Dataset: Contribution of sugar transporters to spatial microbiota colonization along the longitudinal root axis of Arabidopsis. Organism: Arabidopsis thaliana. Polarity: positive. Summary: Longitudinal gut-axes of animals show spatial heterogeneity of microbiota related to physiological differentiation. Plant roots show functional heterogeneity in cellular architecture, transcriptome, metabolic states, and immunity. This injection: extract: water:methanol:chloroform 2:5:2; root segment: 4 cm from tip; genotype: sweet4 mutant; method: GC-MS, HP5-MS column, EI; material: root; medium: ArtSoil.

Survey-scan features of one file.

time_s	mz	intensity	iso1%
1013	145.0	5.8e3	-
1013	199.0	2.6e3	-
1013	339.3	1.0e4	29
1013	129.0	8.8e3	-
1013	98.0	3.0e3	-
1013	222.1	2.3e3	-
1013	180.1	1.6e3	-
1014	185.0	2.0e3	-
1014	160.1	3.6e3	-
1014	402.3	1.3e3	39
1014	262.1	2.6e3	-
1014	92.0	1.3e3	-
1015	91.0	4.7e3	-
1015	337.2	3.2e3	29
1015	164.1	1.3e3	-
1015	95.1	8.7e3	-
1015	93.0	6.8e3	-
1015	108.1	5.5e3	-
1015	107.0	4.9e3	-
1015	121.0	4.3e3	-
1015	136.1	2.7e3	-
1015	122.0	2.3e3	-
1015	116.0	2.1e3	-
1015	163.0	1.7e3	-
1015	80.0	5.2e3	-
1015	94.0	4.0e3	-
1015	335.2	3.1e3	-
1015	173.0	1.8e3	-
1015	299.0	1.3e3	-
1015	357.1	1.3e3	37
1016	84.0	3.0e3	-
1016	222.1	2.1e3	-
1016	339.3	1.0e4	-
1016	264.2	2.2e3	-
1017	337.2	2.1e3	30
1017	114.0	1.3e3	-
1018	262.1	3.1e3	-
1018	189.0	2.9e3	-
1018	336.1	1.5e3	-
1018	202.0	1.3e3	-
1018	217.1	8.6e3	26
1018	364.2	3.1e3	-
1018	394.1	2.3e3	-
1018	305.1	2.1e3	-
1018	277.1	1.5e3	-
1018	395.1	1.4e3	-
1018	393.1	1.6e3	-
1018	172.0	1.5e3	-
1018	365.2	1.4e3	-
1018	306.1	1.3e3	-
1018	221.0	1.9e3	-
1019	357.2	7.8e3	35
1019	372.1	1.3e3	38
1023	88.0	2.7e3	-
1023	175.0	1.8e3	-
1023	112.1	1.1e4	-
1023	135.1	9.8e3	-
1023	93.1	9.3e3	-
1023	255.1	9.2e3	24
1023	199.1	8.8e3	23
1023	173.1	8.6e3	-
1023	229.1	8.0e3	-
1023	121.1	7.9e3	-
1023	107.1	7.4e3	-
1023	101.0	7.4e3	-
1023	125.1	7.2e3	-
1023	157.0	7.1e3	-
1023	115.0	6.6e3	-
1023	68.1	6.2e3	-
1023	311.2	6.2e3	-
1023	91.0	5.6e3	-
1023	113.0	4.9e3	-
1023	87.0	4.8e3	-
1023	210.1	4.1e3	-
1023	110.0	3.9e3	-
1023	168.1	3.8e3	-
1023	216.1	3.5e3	-
1023	137.1	2.8e3	-
1023	90.0	2.4e3	-
1023	237.1	2.4e3	-
1023	312.2	2.2e3	-
1023	94.0	2.0e3	-
1023	177.0	2.0e3	-
1023	124.0	2.0e3	-
1023	266.2	1.9e3	-
1023	219.1	1.8e3	-
1023	196.1	1.8e3	-
1023	122.0	1.5e3	-
1023	247.1	1.4e3	-
1023	92.0	1.3e3	-
1023	99.1	1.2e4	-
1023	188.1	1.1e4	-
1023	327.2	9.4e3	31
1023	96.1	7.7e3	-
1023	154.1	7.2e3	-
1023	174.1	7.1e3	-
1023	82.1	6.5e3	-
1023	285.2	6.4e3	-
1023	223.2	6.4e3	-
1023	355.3	6.4e3	-
